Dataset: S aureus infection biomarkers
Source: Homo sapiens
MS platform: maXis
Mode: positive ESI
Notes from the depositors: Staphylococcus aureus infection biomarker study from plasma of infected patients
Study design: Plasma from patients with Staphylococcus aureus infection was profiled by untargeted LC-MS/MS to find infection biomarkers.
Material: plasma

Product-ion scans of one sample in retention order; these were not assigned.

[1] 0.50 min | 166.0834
91.054 9
93.069 6
102.047 3
103.054 100
104.058 11
118.068 3
120.081 83
121.085 11

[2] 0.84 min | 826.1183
146.059 5
188.069 40
189.071 6
205.094 13
540.002 3
622.028 100
623.031 13
624.034 2

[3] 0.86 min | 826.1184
146.059 4
188.070 47
189.072 4
205.095 10
540.003 2
622.029 100
623.032 14

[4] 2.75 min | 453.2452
86.095 13
115.045 7
115.089 7
120.080 100
121.083 7
129.101 12
142.099 8
155.087 5
157.100 6
157.133 9
158.091 8
169.062 5
173.090 13
175.118 19
185.127 8
201.089 18
215.110 11
233.164 52
234.166 11
239.156 5
243.145 17
244.140 6
257.160 14
261.132 5
261.160 18
262.158 11
274.195 5
301.119 12
314.185 9
354.177 8
371.207 7
372.157 13
388.222 7
428.221 9
433.224 6
445.249 27

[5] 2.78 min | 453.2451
86.094 5
102.053 5
116.068 5
120.079 100
121.081 9
129.101 9
142.095 4
155.080 4
157.094 5
157.132 4
158.092 13
169.059 5
172.070 9
173.090 7
175.118 18
185.125 4
198.084 5
201.086 10
215.114 4
226.080 4
233.163 36
234.168 6
243.145 11
255.109 4
257.158 7
258.103 3
261.159 10
271.139 4
283.102 5
301.108 5
314.186 4
354.175 3
388.226 4
428.224 4
443.225 3
445.247 14

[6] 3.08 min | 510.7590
86.096 2
116.069 4
120.078 22
129.100 4
130.063 6
157.095 4
157.132 4
158.090 8
169.060 2
172.074 6
173.090 4
175.086 15
175.118 14
185.125 3
190.085 6
201.084 5
217.098 8
218.081 3
235.107 100
236.110 15
243.144 8
255.109 3
257.158 5
263.101 25
264.104 4
271.141 3
283.103 3
301.114 3
314.181 5
354.174 4
371.201 3
376.184 2
388.230 4
428.226 4
445.251 19
446.258 3

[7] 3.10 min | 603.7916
102.055 10
120.079 100
121.083 9
141.064 8
158.090 15
169.060 29
175.118 37
187.070 8
201.086 10
233.163 16
235.106 27
238.081 10
243.142 16
256.093 12
257.159 12
261.158 10
263.101 11
271.138 10
284.087 73
285.088 10
302.097 54
303.100 8
314.181 14
320.122 11
354.176 11
370.159 13
388.230 9
403.161 26
404.160 9
421.170 16
428.223 11
431.156 13
445.250 70
446.254 15
574.294 59
575.295 17

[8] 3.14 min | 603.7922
88.039 10
102.052 13
120.078 100
141.064 12
158.091 22
169.059 41
175.116 39
201.085 12
233.164 28
235.106 31
238.081 12
243.143 31
255.104 11
256.095 15
257.161 14
258.104 10
263.100 13
284.086 82
301.113 14
302.097 44
303.102 10
314.176 13
320.129 16
354.171 13
370.163 11
371.202 12
388.226 10
403.159 21
421.167 19
428.221 13
431.152 14
445.251 74
446.253 15
453.216 10
574.295 61
575.293 18

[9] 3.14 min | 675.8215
102.053 15
117.067 8
120.078 21
145.060 32
157.059 7
159.075 12
175.118 27
187.070 34
244.094 9
247.108 8
256.089 12
257.157 7
274.103 32
284.089 26
302.096 15
320.124 8
331.124 12
359.116 9
371.203 7
376.148 8
388.231 7
400.144 8
410.129 8
428.136 19
428.225 10
445.250 55
446.150 23
446.249 9
548.196 7
574.292 39
575.215 8
575.300 12
593.214 8
645.329 100
646.332 34
647.336 10

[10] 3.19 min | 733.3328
102.052 7
120.078 14
130.047 7
159.075 11
175.070 25
175.118 18
185.054 41
187.069 43
203.065 23
242.076 54
244.091 16
260.087 20
274.103 9
284.087 9
302.097 10
320.122 8
341.109 8
359.119 15
361.133 10
371.119 9
388.229 8
389.131 18
428.140 7
428.226 7
445.250 59
446.151 10
446.252 13
543.168 11
561.176 13
574.294 42
575.295 12
645.331 100
646.332 37
647.336 7
690.238 7
708.247 8

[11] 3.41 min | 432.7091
87.097 3
102.056 4
115.051 5
118.085 12
120.080 24
129.065 3
129.099 14
130.063 13
132.080 4
141.064 3
157.133 3
169.059 7
172.074 8
173.090 16
175.090 13
175.107 17
185.091 3
185.125 5
187.065 3
190.086 13
201.084 14
217.093 6
218.075 5
226.077 6
235.107 100
236.110 13
238.078 4
241.162 4
243.135 4
247.110 8
258.108 4
263.101 28
271.141 6
283.100 4
289.145 4
376.182 5

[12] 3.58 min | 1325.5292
354.178 11
373.136 19
382.172 22
430.155 11
488.155 10
497.196 44
498.203 11
586.250 23
587.257 9
594.212 12
611.245 35
612.225 19
715.292 9
723.263 14
740.284 100
741.284 39
742.277 10
829.335 9
851.311 9
852.301 24
869.323 56
870.337 12
908.328 10
909.328 23
926.351 55
927.352 31
1028.407 12
1045.428 18
1046.433 9
1056.397 10
1073.413 51
1074.411 26
1075.415 10
1220.489 14
1221.473 14
1325.522 13

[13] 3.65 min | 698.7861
103.053 5
120.079 100
121.081 9
159.075 9
177.086 89
187.070 7
207.111 22
214.116 7
217.096 7
230.075 16
235.108 24
240.133 29
244.093 12
267.143 8
268.129 15
306.144 5
316.123 7
324.153 16
326.106 5
337.150 11
338.153 5
344.116 7
354.174 7
373.131 7
382.172 19
383.166 6
430.157 5
479.184 5
480.177 6
497.195 24
566.223 7
576.209 5
593.234 5
594.212 10
595.198 5
611.240 10

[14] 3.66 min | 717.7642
120.080 76
121.081 10
177.086 26
207.118 10
213.052 5
230.079 6
235.106 15
240.135 13
267.145 6
268.129 7
337.146 5
382.174 7
447.203 6
454.144 7
469.667 18
470.169 9
482.651 11
483.154 7
483.654 5
497.207 7
542.192 9
552.177 11
566.198 5
584.205 6
615.726 7
616.736 7
629.721 7
649.184 8
667.729 5
673.720 5
682.245 19
682.741 15
683.245 7
709.263 5
709.754 8
717.761 100

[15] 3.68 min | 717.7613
120.080 100
177.086 31
207.111 8
230.073 12
235.107 21
240.133 27
267.148 12
324.155 11
325.099 9
337.147 19
382.169 12
434.147 8
437.137 12
440.142 9
469.665 25
483.149 8
483.652 9
519.175 10
527.173 14
527.677 9
542.190 8
552.165 11
553.179 10
584.691 14
615.724 11
616.218 11
649.190 10
650.175 10
665.221 9
682.240 21
682.746 16
683.233 10
708.739 8
709.252 8
709.759 11
717.759 97

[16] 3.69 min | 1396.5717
120.079 17
244.091 28
268.127 18
373.132 27
382.179 23
430.159 17
497.198 54
498.199 17
585.175 18
594.220 19
603.185 16
611.239 42
612.232 30
657.284 27
658.288 17
723.259 38
740.285 100
741.276 53
742.280 33
852.310 48
853.296 25
869.331 55
870.313 41
871.314 29
909.329 27
910.301 31
926.348 56
927.345 52
928.339 21
1045.415 16
1046.407 19
1073.414 51
1074.402 61
1075.411 30
1220.487 23
1221.475 27

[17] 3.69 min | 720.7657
120.079 100
177.087 18
205.101 7
207.111 9
235.108 11
240.135 21
325.158 8
337.153 9
346.138 8
405.138 14
454.137 11
461.655 7
469.677 8
470.163 7
482.651 16
491.155 6
491.655 11
519.192 7
527.183 11
527.676 12
542.691 7
552.155 8
566.187 8
585.183 7
616.229 6
682.206 7
682.251 7
682.743 8
683.199 6
695.245 7
708.755 7
717.763 28
718.257 47
718.753 58
719.264 14
720.772 21

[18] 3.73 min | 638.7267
103.052 4
120.079 100
121.082 7
166.084 13
169.060 4
177.098 6
205.098 5
240.134 7
268.130 6
311.093 5
317.095 5
325.102 11
337.149 10
341.113 5
376.123 5
390.113 4
437.146 13
440.143 10
448.146 6
454.142 10
463.160 5
483.151 11
483.653 4
491.655 13
492.162 6
505.173 4
542.181 6
552.169 8
556.183 4
556.680 7
565.191 25
565.693 13
566.187 6
616.159 8
633.173 8
638.726 48

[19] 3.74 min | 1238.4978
244.093 9
359.119 6
373.133 11
382.171 17
430.156 9
497.199 29
498.196 7
499.217 7
566.219 8
583.251 6
585.177 6
593.230 6
594.217 11
611.243 34
612.240 13
628.258 8
722.271 9
723.260 13
740.285 100
741.284 42
742.295 12
851.321 6
852.301 22
853.302 8
869.327 37
870.330 15
908.341 7
909.323 21
910.329 9
926.349 37
927.351 18
1045.429 8
1073.419 26
1074.412 14
1075.418 6
1238.503 7

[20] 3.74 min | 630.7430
103.055 4
120.078 100
121.080 9
129.102 3
141.069 4
149.060 3
166.085 42
167.087 4
169.058 5
177.096 6
202.083 5
205.078 4
214.115 3
226.086 4
230.078 12
240.140 9
241.129 3
245.088 3
307.136 3
313.153 6
337.146 6
344.117 3
374.130 3
392.158 6
447.198 3
464.145 3
478.156 3
497.191 3
519.191 5
521.201 3
537.178 3
571.218 9
624.179 3

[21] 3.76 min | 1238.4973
120.079 7
230.077 8
244.091 15
344.119 8
373.135 12
382.172 22
383.169 9
473.163 9
480.184 7
497.200 40
498.199 9
566.216 10
585.176 8
594.215 14
602.203 8
611.242 38
612.240 16
628.260 8
722.271 13
723.263 17
724.265 11
740.285 100
741.287 36
742.290 12
835.278 10
851.317 11
852.307 25
853.299 10
869.328 34
870.323 19
909.321 19
910.344 10
926.354 35
927.347 20
1073.411 23
1074.415 11

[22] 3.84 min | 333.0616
132.077 5
145.946 5
162.085 8
175.091 5
184.075 5
191.065 5
192.080 5
196.070 5
197.077 5
198.088 10
210.088 7
211.089 7
212.094 9
213.066 6
213.101 30
214.100 6
222.081 7
225.052 5
225.102 5
226.073 45
227.079 15
227.112 11
229.093 11
230.097 7
240.083 23
241.096 100
242.102 19
253.094 6
254.086 5
255.109 29
256.113 8
283.107 29
284.117 8
285.133 5
331.208 8
333.061 23

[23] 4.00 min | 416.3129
223.058 4
313.204 5
331.223 6
339.220 5
375.951 4
416.318 100

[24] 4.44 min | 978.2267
357.201 58
358.211 16
375.211 5
644.009 100
645.013 9
827.573 4

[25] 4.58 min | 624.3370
331.950 2
393.969 4
413.975 3
455.987 3
475.992 3
477.987 6
540.005 14
541.011 2
558.014 6
622.029 100

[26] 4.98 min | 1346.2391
126.055 6
138.054 17
139.055 5
144.054 5
151.041 5
167.029 12
179.029 8
186.077 35
189.086 12
196.061 4
197.043 5
201.087 4
204.086 42
214.067 10
217.081 19
218.085 4
232.091 5
244.134 4
256.080 13
274.090 100
275.097 12
288.125 11
292.103 36
293.110 6
359.187 5
366.138 9
367.139 4
389.178 4
417.166 6
657.243 7
672.257 6
1097.598 4
1231.479 4
1234.544 5
1281.960 4
1305.988 4

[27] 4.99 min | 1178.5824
96.046 5
126.055 17
130.048 4
138.053 20
144.066 15
145.061 4
161.095 4
167.032 15
173.092 9
179.028 7
186.075 38
187.081 6
189.085 17
196.062 8
197.042 21
201.089 4
204.086 30
205.087 7
214.072 6
217.080 22
232.087 5
245.079 5
256.082 9
274.092 100
275.098 14
288.115 12
292.105 22
316.108 4
366.145 5
417.157 5
474.175 5
498.228 4
532.190 4
603.223 10
1008.556 4
1097.605 4

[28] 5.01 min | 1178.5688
121.026 5
126.054 16
138.052 13
139.052 4
144.064 19
151.037 4
161.099 4
167.033 8
170.084 6
179.034 5
184.060 8
186.072 34
187.074 8
189.088 12
197.042 12
198.050 4
201.081 6
201.128 4
204.087 52
205.089 8
215.045 4
217.081 17
232.081 6
256.081 7
274.089 100
275.098 16
288.113 9
292.068 6
292.102 26
316.109 5
417.160 5
514.167 4
532.179 5
871.512 5
1097.587 7
1098.622 5

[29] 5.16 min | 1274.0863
119.079 10
120.079 17
129.100 28
130.067 9
136.073 19
159.092 16
202.120 11
226.118 24
230.111 97
231.116 14
242.183 20
244.089 9
247.141 9
257.123 9
330.180 9
341.138 9
343.159 9
354.177 24
358.171 100
359.176 17
373.140 10
462.220 43
463.214 15
469.207 14
575.308 31
576.308 11
598.244 18
674.379 12
675.387 11
711.335 11
729.286 18
761.399 25
762.399 13
874.481 20
875.497 9
1086.459 9

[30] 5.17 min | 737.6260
86.094 11
101.066 8
120.079 46
129.070 8
129.102 100
159.095 8
171.113 12
183.075 8
185.091 21
187.107 31
187.144 10
188.105 8
197.113 10
197.164 14
199.102 10
200.136 9
203.067 10
213.084 46
215.099 12
221.127 11
227.121 10
229.112 8
231.107 10
239.149 13
240.134 34
242.190 9
244.129 17
288.163 8
312.153 9
314.128 10
339.196 10
353.211 11
372.164 9
381.186 12
399.213 9
499.316 10

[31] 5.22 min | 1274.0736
101.069 15
119.082 10
120.081 13
129.100 34
136.075 13
159.091 10
185.095 7
195.075 9
213.089 7
226.117 29
230.113 100
231.116 17
242.185 14
244.088 8
245.076 9
247.140 13
257.124 8
330.175 10
337.147 8
341.145 8
354.176 26
355.121 7
358.172 65
359.172 13
462.220 38
463.215 9
469.203 10
575.303 31
598.241 10
674.376 16
729.282 10
761.410 25
762.406 12
874.486 19
875.475 10
1086.458 11

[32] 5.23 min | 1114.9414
120.081 54
129.103 51
136.073 19
148.059 12
159.094 24
195.075 12
217.083 21
226.117 28
230.111 100
231.112 16
234.104 11
240.133 12
242.185 23
245.073 13
249.123 11
257.122 11
300.189 13
345.141 29
355.178 14
358.172 39
359.177 15
373.138 11
401.224 11
444.193 12
462.218 47
463.230 11
464.223 10
575.300 34
598.250 14
674.379 23
761.403 52
762.414 16
874.491 66
875.500 29
876.516 10
973.557 10

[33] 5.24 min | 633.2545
163.080 2
187.084 3
190.084 5
205.096 8
207.108 2
226.108 2
241.093 3
255.112 12
256.113 2
271.145 3
273.125 4
283.104 4
284.116 2
285.123 2
286.129 7
287.134 3
297.123 2
299.138 100
300.142 14
301.117 11
301.148 4
315.130 4
317.113 5
326.125 5
327.132 9
328.138 3
369.146 2
383.161 2
399.155 4
411.157 3
427.148 8
429.162 11
456.305 3
472.275 2
552.229 2
633.254 26

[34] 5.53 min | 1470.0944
120.078 8
129.097 4
147.076 10
169.094 11
184.078 5
216.096 6
247.142 5
248.123 29
270.142 17
288.148 8
311.171 6
381.180 7
398.196 13
416.213 100
417.214 15
418.208 8
422.196 7
440.211 27
544.261 8
545.258 5
626.297 4
702.344 6
797.428 4
816.413 6
1445.078 5
1454.243 4
1460.024 4
1463.263 7
1466.875 6
1467.256 6
1467.310 4
1468.490 5
1468.552 6
1470.096 11

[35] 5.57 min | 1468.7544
129.100 10
136.075 8
147.073 10
216.095 5
230.109 5
248.122 24
270.098 5
270.135 8
288.148 6
311.152 5
312.159 4
320.083 4
376.180 6
398.204 17
399.205 4
400.210 4
416.134 4
416.209 100
417.208 13
440.208 22
441.210 4
497.223 7
526.249 4
544.257 6
545.271 4
702.325 6
703.340 4
833.378 4
1378.730 4
1428.241 4
1445.648 4
1459.686 4
1466.237 5
1466.395 4
1466.559 5
1467.051 4

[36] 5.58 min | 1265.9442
102.054 6
120.080 20
129.102 12
130.051 5
136.074 19
141.101 8
147.070 5
169.096 11
186.121 5
216.096 8
217.079 5
230.113 13
248.127 31
270.112 6
270.142 18
288.152 41
289.158 7
311.172 6
330.173 5
379.166 5
382.198 7
398.201 18
399.219 5
400.214 6
416.213 100
417.217 24
418.231 5
422.200 12
440.214 29
441.209 5
526.254 5
544.267 7
594.247 5
798.394 5
815.428 5
944.467 5

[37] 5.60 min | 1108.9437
101.070 11
120.079 49
129.100 38
136.074 67
147.075 26
169.096 12
173.131 12
201.122 10
216.095 30
219.146 9
229.113 11
230.102 10
230.123 9
234.120 14
247.137 9
248.121 45
270.140 20
283.144 12
288.155 30
289.160 10
298.139 10
311.136 14
312.153 11
376.185 10
379.159 12
383.204 9
398.200 27
399.184 11
416.216 100
417.221 21
422.200 11
440.220 25
441.217 11
556.276 9
702.349 19
944.490 10

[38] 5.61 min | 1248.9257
120.078 36
129.101 40
136.075 27
141.104 17
147.073 9
169.094 20
173.092 10
187.107 15
201.119 10
214.112 10
216.096 13
225.121 11
230.114 10
240.133 10
243.135 11
248.123 38
262.116 9
270.140 37
271.146 9
283.148 10
288.155 83
289.159 10
297.145 9
311.140 10
379.162 13
398.206 24
399.191 10
400.218 10
416.213 100
417.224 29
422.197 13
440.182 12
440.216 68
468.247 9
1242.657 11
1246.510 9

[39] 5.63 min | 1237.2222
120.079 42
129.103 11
136.075 29
141.101 9
147.075 7
169.097 31
170.099 9
173.086 8
201.123 8
216.096 12
220.154 5
223.111 6
229.116 6
230.112 11
247.151 6
248.123 25
249.130 6
262.112 8
269.124 8
270.145 28
272.161 6
288.154 100
289.161 11
311.166 8
382.215 6
398.166 11
398.199 18
399.196 7
400.216 6
416.211 82
417.210 17
422.196 10
440.211 29
441.220 12
544.277 7
626.280 9

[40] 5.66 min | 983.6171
101.068 15
105.064 12
120.078 73
121.081 16
129.101 30
130.048 17
136.074 62
147.079 22
169.095 22
173.128 20
201.124 15
214.120 11
215.140 13
216.097 43
219.148 12
223.106 12
229.116 18
230.113 14
234.122 13
242.185 11
247.140 15
248.122 79
251.105 13
262.123 11
269.118 11
270.141 30
288.152 20
311.142 15
330.176 14
377.179 12
379.157 15
398.203 24
416.212 100
417.205 15
422.194 13
440.212 23
